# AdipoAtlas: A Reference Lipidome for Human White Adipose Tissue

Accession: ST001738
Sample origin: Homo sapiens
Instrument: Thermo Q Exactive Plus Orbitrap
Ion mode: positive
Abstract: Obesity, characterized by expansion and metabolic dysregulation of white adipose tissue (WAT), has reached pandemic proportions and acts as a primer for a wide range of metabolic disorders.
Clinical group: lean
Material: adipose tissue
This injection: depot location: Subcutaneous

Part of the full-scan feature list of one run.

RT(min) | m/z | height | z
6.23 | 369.950 | 2.6e5 | -
6.24 | 158.027 | 2.8e6 | -
6.24 | 511.790 | 4.8e5 | -
6.24 | 933.068 | 3.5e5 | -
6.25 | 198.989 | 8.4e5 | -
6.25 | 780.589 | 7.6e5 | -
6.25 | 822.569 | 5.8e5 | 2
6.25 | 413.139 | 3.5e5 | -
6.25 | 509.814 | 5.2e5 | -
6.25 | 386.202 | 4.2e5 | -
6.25 | 844.075 | 4.1e5 | -
6.25 | 505.286 | 3.2e5 | -
6.25 | 973.567 | 3.1e5 | -
6.26 | 247.004 | 8.8e5 | -
6.26 | 933.573 | 7.0e5 | 2
6.26 | 846.091 | 5.5e5 | 2
6.26 | 367.952 | 4.9e5 | -
6.26 | 975.076 | 4.4e5 | -
6.26 | 954.072 | 4.1e5 | 2
6.26 | 891.563 | 3.2e5 | 2
6.27 | 786.540 | 2.9e6 | 1
6.27 | 994.572 | 2.4e6 | 1
6.27 | 1078.591 | 2.0e6 | 1
6.27 | 222.005 | 1.5e6 | -
6.27 | 844.582 | 1.0e6 | 2
6.27 | 282.950 | 9.2e5 | -
6.27 | 1076.576 | 8.9e5 | 1
6.27 | 1160.595 | 8.9e5 | 1
6.27 | 823.576 | 7.5e5 | 2
6.27 | 842.603 | 6.6e5 | -
6.27 | 915.086 | 6.5e5 | -
6.27 | 868.543 | 6.4e5 | 1
6.27 | 825.085 | 6.3e5 | -
6.27 | 914.079 | 6.0e5 | -
6.27 | 874.085 | 5.5e5 | -
6.27 | 391.157 | 5.5e5 | -
6.27 | 1074.560 | 5.0e5 | -
6.27 | 872.650 | 4.5e5 | 1
6.27 | 932.565 | 4.5e5 | -
6.27 | 873.077 | 4.3e5 | -
6.27 | 996.083 | 4.1e5 | 1
6.27 | 1158.578 | 3.7e5 | -
6.27 | 842.567 | 3.6e5 | -
6.27 | 847.601 | 3.4e5 | -
6.27 | 1037.586 | 3.0e5 | -
6.27 | 913.071 | 2.9e5 | -
6.27 | 852.072 | 2.9e5 | -
6.27 | 848.652 | 2.6e5 | -
6.28 | 831.068 | 2.3e6 | -
6.28 | 860.614 | 2.2e6 | 1
6.28 | 992.557 | 8.3e5 | 1
6.28 | 830.060 | 8.0e5 | -
6.28 | 843.573 | 6.7e5 | -
6.28 | 942.616 | 6.6e5 | 1
6.28 | 850.668 | 4.9e5 | 1
6.28 | 872.070 | 4.7e5 | -
6.28 | 841.591 | 4.6e5 | -
6.28 | 900.681 | 4.3e5 | -
6.28 | 479.748 | 4.1e5 | -
6.28 | 246.923 | 4.0e5 | -
6.28 | 669.352 | 3.7e5 | -
6.28 | 243.938 | 3.0e5 | -
6.28 | 791.464 | 3.0e5 | -
6.28 | 908.569 | 2.7e5 | -
6.29 | 809.055 | 7.1e5 | 2
6.29 | 812.474 | 3.6e5 | -
6.29 | 824.616 | 2.9e5 | -
6.30 | 838.633 | 2.5e6 | -
6.30 | 741.981 | 7.7e5 | -
6.30 | 424.777 | 6.0e5 | 2
6.30 | 822.092 | 5.9e5 | -
6.30 | 956.592 | 5.9e5 | -
6.30 | 847.099 | 4.3e5 | -
6.30 | 782.603 | 3.6e5 | -
6.30 | 239.978 | 3.5e5 | -
6.30 | 982.573 | 3.0e5 | -
6.30 | 346.171 | 2.5e5 | -
6.31 | 811.573 | 1.1e6 | 1
6.31 | 487.790 | 2.5e5 | -
6.32 | 816.552 | 1.0e6 | 2
6.32 | 900.569 | 7.4e5 | 2
6.32 | 824.584 | 6.6e5 | 1
6.32 | 796.555 | 6.0e5 | 2
6.32 | 215.089 | 5.1e5 | -
6.32 | 941.570 | 3.6e5 | 1
6.32 | 839.635 | 1.4e6 | -
6.32 | 787.983 | 5.7e5 | 2
6.32 | 859.569 | 3.6e5 | 2
6.32 | 347.269 | 2.9e5 | -
6.32 | 1132.563 | 2.8e5 | 1
6.32 | 862.629 | 2.6e5 | -
6.32 | 422.762 | 2.5e5 | -
6.33 | 158.027 | 3.1e6 | -
6.33 | 817.559 | 2.0e6 | 2
6.33 | 872.575 | 2.0e6 | 1
6.33 | 812.078 | 1.4e6 | 1
6.33 | 874.591 | 1.1e6 | 1
6.33 | 785.505 | 1.0e6 | 2
6.33 | 844.619 | 5.7e5 | 1
6.33 | 798.637 | 4.2e5 | -
6.33 | 198.951 | 4.2e5 | -
6.33 | 846.635 | 4.0e5 | -
6.33 | 843.606 | 3.4e5 | -
6.33 | 783.608 | 2.9e5 | -
6.34 | 180.978 | 3.0e6 | -
6.34 | 181.028 | 1.9e6 | -
6.34 | 968.557 | 1.5e6 | 1
6.34 | 797.561 | 1.3e6 | 2
6.34 | 184.073 | 7.3e5 | -
6.34 | 793.560 | 7.2e5 | -
6.34 | 741.479 | 6.8e5 | -
6.34 | 1050.560 | 6.3e5 | 1
6.34 | 845.552 | 4.0e5 | 2
6.34 | 825.656 | 3.7e5 | -
6.34 | 826.094 | 3.7e5 | -
6.34 | 927.555 | 3.4e5 | -
6.34 | 881.540 | 2.6e5 | -
6.35 | 474.291 | 1.1e6 | -
6.35 | 884.538 | 4.1e5 | 1
6.35 | 465.286 | 3.9e5 | -
6.35 | 804.044 | 3.9e5 | -
6.35 | 887.056 | 2.8e5 | -
6.35 | 531.668 | 2.8e5 | -
6.36 | 798.568 | 1.4e6 | -
6.36 | 158.012 | 9.6e5 | -
6.36 | 782.539 | 4.7e5 | 1
6.36 | 423.769 | 4.3e5 | -
6.36 | 1189.850 | 3.7e5 | -
6.37 | 410.762 | 1.2e6 | 2
6.37 | 820.622 | 1.0e6 | 1
6.37 | 848.556 | 7.0e5 | -
6.38 | 840.644 | 3.8e5 | 1
6.38 | 814.093 | 3.4e5 | -
6.38 | 876.606 | 3.2e5 | -
6.38 | 818.605 | 2.8e6 | 1
6.38 | 820.075 | 1.5e6 | 2
6.38 | 799.070 | 1.3e6 | 2
6.38 | 822.637 | 1.0e6 | 1
6.38 | 917.605 | 7.9e5 | 1
6.38 | 849.560 | 6.6e5 | -
6.38 | 786.508 | 6.2e5 | -
6.38 | 794.061 | 5.8e5 | -
6.38 | 880.537 | 5.2e5 | -
6.38 | 529.682 | 4.8e5 | 3
6.38 | 1190.355 | 4.6e5 | 2
6.38 | 902.528 | 4.3e5 | 1
6.38 | 195.640 | 4.0e5 | -
6.38 | 809.996 | 3.5e5 | -
6.38 | 201.999 | 3.3e5 | -
6.38 | 801.542 | 3.2e5 | 2
6.38 | 842.663 | 3.0e5 | -
6.38 | 860.574 | 2.6e5 | 1
6.39 | 785.055 | 7.1e5 | -
6.39 | 779.576 | 7.0e5 | -
6.39 | 851.575 | 5.6e5 | -
6.39 | 801.086 | 5.2e5 | 1
6.39 | 846.540 | 4.0e5 | -
6.39 | 790.535 | 3.8e5 | -
6.39 | 1189.347 | 3.4e5 | -
6.39 | 568.376 | 2.9e5 | -
6.39 | 425.785 | 2.7e5 | -
6.39 | 792.081 | 2.5e5 | -
6.40 | 202.969 | 1.7e6 | -
6.40 | 158.012 | 1.1e6 | -
6.40 | 230.248 | 5.4e5 | -
6.40 | 531.333 | 2.9e5 | -
6.41 | 806.058 | 1.0e6 | -
6.41 | 821.084 | 9.5e5 | 2
6.41 | 199.039 | 6.3e5 | -
6.41 | 214.084 | 4.0e5 | -
6.41 | 214.095 | 3.4e5 | -
6.42 | 815.635 | 3.1e6 | -
6.42 | 756.590 | 3.0e6 | 1
6.42 | 807.068 | 1.6e6 | -
6.42 | 846.559 | 1.4e6 | 1
6.42 | 778.572 | 1.3e6 | -
6.42 | 781.534 | 1.1e6 | -
6.42 | 848.575 | 8.5e5 | 1
6.42 | 800.583 | 6.2e5 | 1
6.42 | 474.793 | 6.0e5 | -
6.42 | 824.653 | 4.9e5 | -
6.42 | 1191.363 | 3.7e5 | 2
6.42 | 777.508 | 3.2e5 | -
6.42 | 754.574 | 3.2e5 | -
6.42 | 769.557 | 3.1e5 | -
6.42 | 972.588 | 3.1e5 | -
6.42 | 391.266 | 2.7e5 | -
6.42 | 183.061 | 2.6e5 | -
6.42 | 907.562 | 2.5e5 | -
6.43 | 787.573 | 8.0e5 | 2
6.43 | 785.558 | 6.2e5 | 2
6.43 | 784.063 | 3.5e5 | -
6.43 | 1177.349 | 3.4e5 | 2
6.43 | 530.350 | 3.4e5 | -
6.43 | 826.558 | 3.2e5 | -
6.43 | 818.508 | 3.0e5 | -
6.44 | 159.970 | 2.1e6 | -
6.44 | 252.045 | 5.9e5 | -
6.44 | 214.084 | 4.2e5 | -
6.44 | 176.023 | 3.7e5 | -
6.44 | 1170.359 | 2.8e5 | 1
6.44 | 390.764 | 6.7e5 | -
6.44 | 822.597 | 6.6e5 | 2
6.44 | 775.576 | 2.5e5 | -
6.45 | 808.076 | 2.3e6 | -
6.45 | 780.530 | 2.2e6 | -
6.45 | 888.566 | 1.5e6 | 1
6.45 | 412.777 | 1.3e6 | 2
6.45 | 1178.355 | 5.5e5 | 2
6.45 | 337.285 | 4.9e5 | -
6.45 | 882.553 | 3.1e5 | -
6.45 | 1157.855 | 2.7e5 | 2
6.46 | 740.558 | 3.0e6 | 1
6.46 | 890.585 | 2.9e6 | 1
6.46 | 184.073 | 1.6e6 | -
6.46 | 175.985 | 1.4e6 | -
6.46 | 800.616 | 1.2e6 | -
6.46 | 411.769 | 1.2e6 | 2
6.46 | 787.071 | 1.1e6 | 2
6.46 | 762.541 | 1.0e6 | 1
6.46 | 754.538 | 7.7e5 | -
6.46 | 805.068 | 5.1e5 | 2
6.46 | 391.772 | 3.3e5 | -
6.46 | 196.144 | 3.3e5 | -
6.46 | 598.354 | 2.6e5 | 2
6.47 | 797.589 | 1.3e6 | 2
6.47 | 799.604 | 7.0e5 | -
6.47 | 789.085 | 2.7e5 | -
6.47 | 515.341 | 2.6e5 | -
6.48 | 822.035 | 3.6e5 | -
6.48 | 521.296 | 3.5e5 | -
6.48 | 553.701 | 3.0e5 | -
6.49 | 728.558 | 3.7e5 | -
6.50 | 809.083 | 2.4e6 | 1
6.50 | 801.619 | 7.9e5 | 1
6.50 | 730.574 | 6.4e5 | 1
6.50 | 784.622 | 6.0e5 | -
6.50 | 196.899 | 3.1e5 | -
6.50 | 803.558 | 3.0e5 | 2
6.50 | 774.567 | 2.8e5 | 2
6.51 | 794.566 | 2.5e6 | 2
6.51 | 738.540 | 1.7e6 | 1
6.51 | 826.573 | 1.5e6 | 1
6.51 | 816.648 | 1.5e6 | 1
6.51 | 196.648 | 7.0e5 | 2
6.51 | 177.981 | 6.3e5 | -
6.51 | 892.602 | 6.0e5 | 1
6.51 | 884.568 | 5.6e5 | -
6.51 | 1187.361 | 4.5e5 | 2
6.51 | 792.628 | 4.4e5 | -
6.51 | 843.546 | 4.2e5 | -
6.51 | 1166.859 | 4.0e5 | 1
6.51 | 760.507 | 3.4e5 | -
6.51 | 833.566 | 3.3e5 | -
6.51 | 832.559 | 3.2e5 | -
6.51 | 1168.369 | 3.2e5 | -
6.51 | 778.009 | 3.1e5 | -
6.51 | 807.084 | 3.0e5 | -
6.51 | 773.054 | 2.5e5 | 2
6.51 | 170.129 | 2.5e5 | -
6.51 | 775.604 | 1.3e6 | -
6.51 | 793.557 | 6.0e5 | 2
6.51 | 545.026 | 5.7e5 | -
6.51 | 554.035 | 3.4e5 | -
6.51 | 620.367 | 2.5e5 | -
6.52 | 791.557 | 3.9e5 | -
6.53 | 413.785 | 3.7e5 | -
6.54 | 791.625 | 1.8e6 | -
6.54 | 1177.879 | 2.8e5 | -
6.55 | 782.060 | 2.0e6 | -
6.55 | 778.534 | 1.6e6 | 1
6.55 | 864.570 | 1.5e6 | 1
6.55 | 489.314 | 1.1e6 | 2
6.55 | 812.602 | 8.7e5 | -
6.55 | 798.637 | 8.5e5 | 1
6.55 | 792.059 | 6.9e5 | 2
6.55 | 858.551 | 4.6e5 | 1
6.55 | 1173.351 | 4.6e5 | 2
6.55 | 794.509 | 2.5e5 | -
6.56 | 796.524 | 3.1e6 | 1
6.56 | 770.568 | 2.6e6 | 2
6.56 | 764.596 | 1.3e6 | -
6.56 | 763.491 | 9.1e5 | 2
6.56 | 781.051 | 8.9e5 | -
6.56 | 785.084 | 8.4e5 | 1
6.56 | 1162.352 | 6.6e5 | 2
6.56 | 774.628 | 6.3e5 | -
6.56 | 1172.352 | 3.3e5 | -
6.56 | 760.656 | 2.9e5 | -
6.56 | 801.654 | 2.8e5 | -
6.57 | 862.554 | 1.2e6 | 1
6.57 | 1160.341 | 5.0e5 | 2
6.57 | 856.537 | 4.4e5 | -
6.57 | 1149.849 | 4.0e5 | -
6.57 | 783.068 | 1.2e6 | 1
6.57 | 778.551 | 9.9e5 | 2
6.57 | 190.395 | 4.5e5 | -
6.57 | 761.268 | 2.8e5 | -
6.58 | 184.073 | 2.9e6 | -
6.58 | 399.770 | 1.5e6 | 2
6.58 | 190.144 | 1.1e6 | -
6.58 | 734.559 | 1.1e6 | -
6.58 | 189.640 | 8.8e5 | -
6.58 | 1161.345 | 8.7e5 | 2
6.58 | 800.652 | 5.9e5 | -
6.58 | 1157.863 | 5.9e5 | 1
6.58 | 777.542 | 4.9e5 | 2
6.58 | 189.891 | 4.5e5 | -
6.58 | 800.544 | 4.1e5 | 1
6.58 | 1148.376 | 3.0e5 | -
6.58 | 830.534 | 2.8e5 | -
6.58 | 759.902 | 2.7e5 | -
6.58 | 876.525 | 2.6e5 | -
6.59 | 544.357 | 9.3e5 | -
6.59 | 399.263 | 8.7e5 | -
6.59 | 1151.362 | 5.7e5 | -
6.60 | 759.536 | 9.3e5 | -
6.60 | 778.074 | 6.8e5 | -
6.60 | 776.641 | 3.5e5 | -
6.60 | 1158.334 | 3.2e5 | -
6.61 | 767.081 | 4.9e5 | -
6.61 | 751.601 | 3.4e5 | -
6.62 | 807.518 | 1.1e6 | 1
6.62 | 768.089 | 8.0e5 | 1
6.62 | 396.284 | 5.2e5 | -
6.62 | 569.045 | 2.4e5 | -
6.63 | 744.554 | 3.1e6 | 1
6.63 | 690.543 | 2.9e6 | 1
6.63 | 398.762 | 1.6e6 | -
6.63 | 779.079 | 6.9e5 | 2
6.63 | 776.072 | 4.7e5 | -
6.63 | 802.667 | 4.0e5 | -
6.63 | 766.535 | 3.8e5 | -
6.63 | 188.401 | 3.7e5 | -
6.63 | 509.804 | 3.5e5 | -
6.63 | 185.077 | 2.5e5 | -
6.63 | 704.557 | 6.9e5 | 1
6.63 | 452.277 | 5.7e5 | -
6.63 | 773.081 | 3.2e5 | -
6.63 | 1148.339 | 3.1e5 | 2
6.63 | 798.563 | 3.1e5 | -
6.63 | 386.255 | 2.5e5 | -
6.64 | 759.068 | 6.2e5 | -
6.64 | 323.181 | 3.9e5 | -
6.64 | 767.541 | 3.8e5 | 2
6.64 | 712.525 | 3.5e5 | -
6.64 | 776.616 | 3.1e5 | -
6.64 | 183.136 | 2.5e5 | -
6.65 | 768.551 | 1.6e6 | 2
6.65 | 770.508 | 9.7e5 | -
6.65 | 752.520 | 9.1e5 | -
6.65 | 568.376 | 4.6e5 | -
6.65 | 857.597 | 4.4e5 | -
6.65 | 775.067 | 3.2e5 | -
6.66 | 718.539 | 1.0e6 | 1
6.66 | 765.542 | 6.1e5 | 2
6.66 | 183.640 | 4.5e5 | -
6.66 | 755.081 | 4.3e5 | 2
6.66 | 515.006 | 3.4e5 | 3
6.66 | 1137.345 | 2.9e5 | 2
6.67 | 159.970 | 1.8e6 | -
6.67 | 531.325 | 9.5e5 | 2
6.67 | 758.062 | 5.1e5 | -
6.67 | 214.084 | 4.5e5 | -
6.67 | 745.054 | 4.0e5 | -
6.68 | 746.061 | 4.6e5 | -
6.69 | 772.525 | 1.0e6 | 1
6.69 | 386.762 | 6.4e5 | 2
6.69 | 385.754 | 6.3e5 | -
6.69 | 757.053 | 4.8e5 | -
6.69 | 726.505 | 4.6e5 | 1
6.69 | 735.608 | 4.1e5 | -
6.69 | 396.785 | 3.1e5 | -
6.70 | 748.623 | 1.8e6 | 1
6.70 | 158.012 | 1.6e6 | -
6.70 | 742.535 | 1.0e6 | 1
6.70 | 544.692 | 8.9e5 | 3
6.70 | 430.228 | 5.6e5 | -
6.70 | 839.558 | 4.3e5 | -
6.70 | 756.044 | 3.9e5 | -
6.70 | 800.022 | 3.4e5 | -
6.70 | 836.538 | 3.0e5 | -
6.70 | 766.550 | 4.1e5 | -
6.70 | 832.537 | 4.1e5 | -
6.71 | 744.494 | 3.3e5 | -
6.71 | 743.037 | 2.6e5 | -
6.71 | 766.073 | 2.6e5 | -
6.72 | 392.780 | 2.7e5 | -
6.73 | 180.978 | 1.7e6 | -
6.73 | 808.019 | 9.4e5 | -
6.73 | 829.531 | 7.7e5 | 1
6.73 | 235.118 | 6.8e5 | -
6.73 | 838.555 | 6.0e5 | -
6.74 | 291.075 | 1.3e6 | 1
6.74 | 487.791 | 2.8e5 | -
6.75 | 298.186 | 2.4e6 | 1
6.75 | 291.084 | 1.7e6 | 1
6.75 | 559.033 | 1.2e6 | -
6.75 | 313.066 | 6.7e5 | 1
6.75 | 692.522 | 6.4e5 | 1
